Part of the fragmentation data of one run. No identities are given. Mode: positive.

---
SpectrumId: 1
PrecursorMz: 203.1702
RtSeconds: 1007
peakList:
- [105.070, 100.0]
- [147.118, 91.7]
- [145.101, 76.5]
- [119.084, 64.0]
- [81.070, 58.2]
- [160.124, 56.7]
- [133.101, 46.2]
- [161.131, 35.2]
- [91.054, 30.5]
- [121.099, 29.7]
- [93.070, 27.6]
- [131.087, 26.9]
- [107.085, 26.0]
- [95.086, 23.9]

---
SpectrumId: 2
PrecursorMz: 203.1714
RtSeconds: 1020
peakList:
- [105.069, 100.0]
- [119.085, 76.4]
- [95.086, 73.1]
- [81.071, 57.5]
- [109.101, 57.3]
- [93.069, 57.1]
- [107.083, 50.0]
- [91.055, 47.5]
- [67.053, 38.8]
- [147.117, 35.3]
- [121.101, 33.5]
- [133.102, 24.5]
- [79.054, 23.3]
- [123.116, 20.1]

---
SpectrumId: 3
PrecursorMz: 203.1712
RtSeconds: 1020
peakList:
- [119.084, 100.0]
- [95.086, 95.3]
- [105.069, 93.2]
- [81.069, 79.0]
- [107.084, 67.7]
- [93.069, 67.4]
- [147.117, 64.3]
- [109.102, 55.5]
- [133.101, 53.3]
- [91.053, 45.8]
- [67.054, 40.6]
- [79.053, 38.0]
- [121.101, 32.5]
- [161.132, 28.7]

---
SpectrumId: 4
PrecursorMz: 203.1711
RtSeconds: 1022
peakList:
- [105.070, 100.0]
- [95.086, 73.5]
- [119.086, 72.5]
- [147.118, 65.9]
- [81.069, 59.6]
- [93.068, 58.3]
- [109.101, 55.6]
- [107.084, 52.1]
- [67.053, 42.5]
- [91.055, 37.9]
- [133.103, 35.8]
- [161.133, 31.2]
- [121.100, 30.8]
- [79.054, 24.7]

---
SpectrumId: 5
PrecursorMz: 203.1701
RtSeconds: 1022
peakList:
- [105.070, 100.0]
- [95.085, 88.8]
- [119.085, 71.4]
- [81.070, 62.2]
- [147.117, 61.0]
- [107.085, 53.6]
- [93.070, 53.4]
- [133.100, 47.7]
- [91.054, 43.8]
- [109.101, 41.6]
- [161.132, 32.7]
- [121.102, 26.9]
- [67.053, 23.7]
- [79.056, 19.6]

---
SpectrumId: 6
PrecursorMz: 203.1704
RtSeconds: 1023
peakList:
- [105.070, 100.0]
- [95.085, 89.2]
- [119.085, 78.7]
- [109.100, 54.7]
- [107.085, 53.1]
- [147.117, 51.4]
- [93.071, 49.6]
- [81.070, 46.3]
- [91.056, 43.3]
- [67.054, 39.6]
- [133.102, 37.9]
- [161.133, 36.0]
- [79.054, 32.6]
- [121.100, 26.9]

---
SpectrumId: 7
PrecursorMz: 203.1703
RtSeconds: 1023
peakList:
- [105.069, 100.0]
- [95.085, 86.4]
- [119.085, 60.4]
- [93.069, 52.1]
- [147.117, 47.8]
- [107.086, 46.3]
- [67.055, 45.8]
- [109.101, 45.4]
- [133.099, 42.5]
- [91.055, 41.0]
- [81.070, 35.0]
- [121.101, 31.5]
- [161.133, 15.7]
- [77.038, 13.4]

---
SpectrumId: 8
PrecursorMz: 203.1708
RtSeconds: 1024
peakList:
- [105.069, 100.0]
- [119.085, 68.3]
- [147.117, 63.9]
- [93.070, 59.4]
- [133.102, 55.9]
- [95.086, 55.5]
- [107.084, 50.6]
- [109.102, 48.8]
- [81.068, 46.2]
- [67.054, 42.8]
- [121.101, 37.8]
- [161.132, 35.5]
- [91.054, 34.5]
- [79.053, 27.0]

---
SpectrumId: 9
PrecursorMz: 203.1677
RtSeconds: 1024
peakList:
- [105.070, 100.0]
- [147.116, 82.4]
- [95.085, 79.8]
- [119.085, 74.9]
- [109.101, 61.2]
- [93.070, 60.5]
- [107.087, 47.5]
- [133.101, 41.0]
- [79.053, 36.1]
- [81.069, 35.4]
- [67.055, 33.7]
- [91.055, 32.6]
- [121.100, 30.7]
- [161.132, 24.5]

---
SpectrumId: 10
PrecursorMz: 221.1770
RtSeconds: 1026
peakList:
- [135.081, 100.0]
- [121.064, 96.9]
- [69.070, 29.6]
- [81.067, 29.2]
- [122.068, 28.6]
- [91.055, 27.4]
- [136.084, 26.7]
- [105.072, 25.5]
- [107.084, 24.1]
- [95.087, 22.6]
- [109.099, 22.4]
- [133.099, 21.8]
- [93.068, 16.4]
- [147.119, 15.0]

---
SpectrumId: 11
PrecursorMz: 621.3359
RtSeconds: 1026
peakList:
- [191.070, 100.0]
- [271.134, 36.0]
- [315.195, 32.4]
- [205.089, 29.5]
- [289.138, 21.2]
- [231.101, 19.0]
- [297.177, 15.3]
- [203.067, 14.8]
- [192.079, 14.5]
- [273.151, 14.0]
- [245.114, 11.8]
- [111.124, 10.4]
- [177.053, 10.0]
- [585.322, 9.9]

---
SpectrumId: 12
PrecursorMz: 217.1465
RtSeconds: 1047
peakList:
- [135.079, 100.0]
- [121.065, 61.7]
- [91.053, 28.6]
- [105.070, 25.0]
- [107.085, 21.2]
- [117.072, 15.6]
- [79.052, 9.4]
- [133.069, 6.4]
- [161.103, 5.2]
- [159.104, 5.0]
- [131.078, 4.8]
- [103.060, 4.5]
- [119.051, 4.4]

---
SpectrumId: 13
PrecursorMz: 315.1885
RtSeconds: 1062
peakList:
- [109.101, 100.0]
- [81.070, 49.0]
- [67.053, 20.8]
- [123.115, 15.0]
- [69.069, 12.8]
- [110.103, 10.6]
- [85.067, 9.7]
- [245.119, 9.6]
- [207.102, 7.0]
- [231.101, 7.0]
- [189.091, 6.9]
- [95.087, 6.7]
- [97.099, 6.7]
- [124.121, 6.6]

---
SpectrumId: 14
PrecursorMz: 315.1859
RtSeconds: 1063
peakList:
- [109.100, 100.0]
- [81.069, 18.7]
- [67.054, 14.3]
- [207.102, 12.4]
- [123.116, 11.0]
- [110.101, 10.0]
- [189.093, 7.8]
- [232.110, 5.5]
- [245.135, 5.1]
- [95.085, 5.1]
- [83.084, 4.9]
- [231.098, 4.8]
- [141.126, 4.7]
- [69.069, 4.6]

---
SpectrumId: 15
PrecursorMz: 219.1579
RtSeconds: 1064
peakList:
- [135.080, 100.0]
- [121.064, 57.7]
- [107.087, 15.4]
- [122.066, 12.2]
- [105.077, 10.9]
- [117.069, 8.8]
- [93.069, 8.3]
- [91.049, 8.1]
- [119.084, 7.2]
- [95.085, 7.1]
- [80.073, 6.5]
- [81.067, 6.2]
- [147.116, 6.2]
- [123.109, 5.7]

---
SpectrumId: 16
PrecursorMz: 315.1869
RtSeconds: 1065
peakList:
- [109.101, 100.0]
- [207.101, 17.2]
- [67.055, 17.0]
- [81.070, 16.8]
- [110.105, 10.3]
- [123.116, 8.7]
- [189.088, 5.3]
- [231.099, 4.7]
- [208.103, 3.5]
- [161.097, 3.2]
- [69.069, 3.2]
- [213.089, 3.2]
- [229.135, 3.0]
- [95.086, 2.7]

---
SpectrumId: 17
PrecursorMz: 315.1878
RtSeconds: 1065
peakList:
- [109.101, 100.0]
- [67.053, 23.4]
- [81.068, 16.7]
- [207.100, 15.1]
- [110.105, 11.6]
- [123.116, 8.2]
- [189.093, 6.6]
- [231.103, 5.9]
- [208.108, 3.4]
- [315.191, 3.3]
- [79.052, 3.2]
- [229.123, 2.6]
- [85.061, 2.5]
- [97.101, 2.4]

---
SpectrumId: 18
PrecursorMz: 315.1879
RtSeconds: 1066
peakList:
- [109.101, 100.0]
- [67.053, 20.7]
- [207.100, 15.7]
- [81.070, 14.9]
- [110.104, 11.2]
- [123.116, 5.8]
- [189.094, 5.5]
- [231.101, 4.8]
- [107.084, 3.4]
- [245.118, 3.4]
- [315.191, 3.0]
- [161.098, 2.6]
- [208.102, 2.5]

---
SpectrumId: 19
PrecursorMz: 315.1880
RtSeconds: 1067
peakList:
- [109.101, 100.0]
- [67.054, 16.9]
- [81.070, 12.1]
- [207.103, 10.2]
- [110.104, 8.5]
- [189.090, 5.9]
- [69.068, 4.0]
- [161.090, 3.5]
- [123.114, 3.2]
- [231.108, 3.0]
- [208.094, 3.0]
- [143.086, 2.6]
- [207.163, 2.2]

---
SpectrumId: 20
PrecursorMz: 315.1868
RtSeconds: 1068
peakList:
- [109.101, 100.0]
- [67.055, 19.4]
- [207.104, 12.7]
- [110.104, 11.0]
- [81.068, 10.1]
- [231.099, 6.0]
- [123.116, 5.5]
- [189.087, 4.6]
- [143.084, 2.4]
- [190.096, 2.0]

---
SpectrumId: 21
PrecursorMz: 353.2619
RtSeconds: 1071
peakList:
- [261.221, 100.0]
- [81.069, 80.9]
- [67.054, 69.6]
- [95.086, 65.9]
- [109.101, 56.8]
- [135.118, 51.4]
- [107.084, 49.7]
- [93.070, 46.0]
- [149.134, 44.3]
- [121.099, 43.6]
- [243.206, 31.3]
- [133.101, 29.4]
- [79.054, 27.9]
- [262.223, 27.6]

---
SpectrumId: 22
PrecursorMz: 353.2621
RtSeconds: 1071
peakList:
- [261.219, 100.0]
- [81.070, 83.3]
- [95.085, 80.7]
- [109.100, 64.4]
- [135.115, 47.5]
- [121.101, 47.4]
- [149.135, 41.4]
- [67.055, 37.8]
- [107.088, 35.2]
- [93.071, 34.4]
- [163.148, 32.5]
- [243.208, 29.8]
- [159.116, 23.3]
- [123.117, 22.1]

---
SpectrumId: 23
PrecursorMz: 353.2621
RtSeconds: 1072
peakList:
- [81.069, 100.0]
- [261.221, 70.9]
- [95.085, 65.0]
- [109.101, 57.5]
- [121.100, 46.6]
- [93.070, 38.7]
- [67.053, 37.2]
- [135.116, 33.5]
- [79.057, 25.1]
- [149.134, 21.9]
- [123.115, 21.8]
- [243.212, 21.7]
- [107.088, 20.0]
- [161.134, 20.0]

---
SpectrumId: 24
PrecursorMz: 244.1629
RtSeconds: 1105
peakList:
- [201.114, 100.0]
- [186.091, 34.4]
- [200.102, 17.9]
- [187.090, 11.0]
- [202.124, 10.7]
- [173.097, 10.1]
- [216.145, 8.7]
- [174.129, 7.8]
- [116.058, 6.5]

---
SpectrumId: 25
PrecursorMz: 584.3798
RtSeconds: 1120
peakList:
- [331.189, 100.0]
- [349.201, 46.5]
- [332.191, 23.5]
- [313.177, 16.8]
- [350.203, 14.4]
- [349.257, 11.8]
- [314.168, 6.4]
- [293.218, 6.1]
- [269.195, 6.0]
- [257.127, 5.9]
- [351.201, 5.8]
- [159.128, 5.7]
- [347.253, 5.5]
- [321.186, 5.3]

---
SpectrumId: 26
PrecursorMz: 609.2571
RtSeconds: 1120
peakList:
- [592.222, 100.0]
- [243.243, 75.7]
- [97.061, 71.6]
- [519.242, 68.9]

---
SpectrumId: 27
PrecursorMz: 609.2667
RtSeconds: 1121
peakList:
- [609.271, 100.0]
- [177.050, 5.5]
- [281.197, 4.9]
- [262.212, 4.7]

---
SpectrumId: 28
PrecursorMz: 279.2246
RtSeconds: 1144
peakList:
- [81.069, 100.0]
- [67.054, 87.8]
- [95.086, 74.0]
- [109.100, 49.1]
- [107.084, 20.1]
- [79.051, 15.5]
- [96.088, 14.2]
- [119.084, 13.3]
- [83.087, 12.6]
- [199.115, 12.2]
- [121.103, 11.8]
- [123.113, 11.5]
- [137.131, 10.3]
- [65.037, 9.8]

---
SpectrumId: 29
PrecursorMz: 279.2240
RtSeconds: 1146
peakList:
- [81.070, 100.0]
- [67.053, 69.8]
- [95.086, 65.2]
- [109.102, 51.0]
- [123.116, 26.5]
- [93.071, 10.2]
- [79.053, 10.1]
- [68.057, 8.5]
- [69.069, 7.2]
- [107.085, 6.5]
- [133.100, 6.2]
- [96.088, 5.6]
- [119.087, 5.1]
- [137.132, 4.9]

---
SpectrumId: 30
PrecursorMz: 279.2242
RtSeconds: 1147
peakList:
- [81.069, 100.0]
- [95.085, 70.6]
- [67.054, 63.8]
- [109.101, 33.6]
- [123.118, 21.5]
- [107.086, 8.7]
- [79.052, 7.2]
- [137.132, 7.1]
- [69.072, 6.6]
- [93.070, 6.4]
- [68.056, 6.3]
- [83.085, 6.0]
- [121.101, 5.5]
- [91.055, 5.3]

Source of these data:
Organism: Eremophila virens
Instrument: micrOTOF-Q II
Run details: phylogenetic clade: h14; material: leaf extract; setting: eremean
Title: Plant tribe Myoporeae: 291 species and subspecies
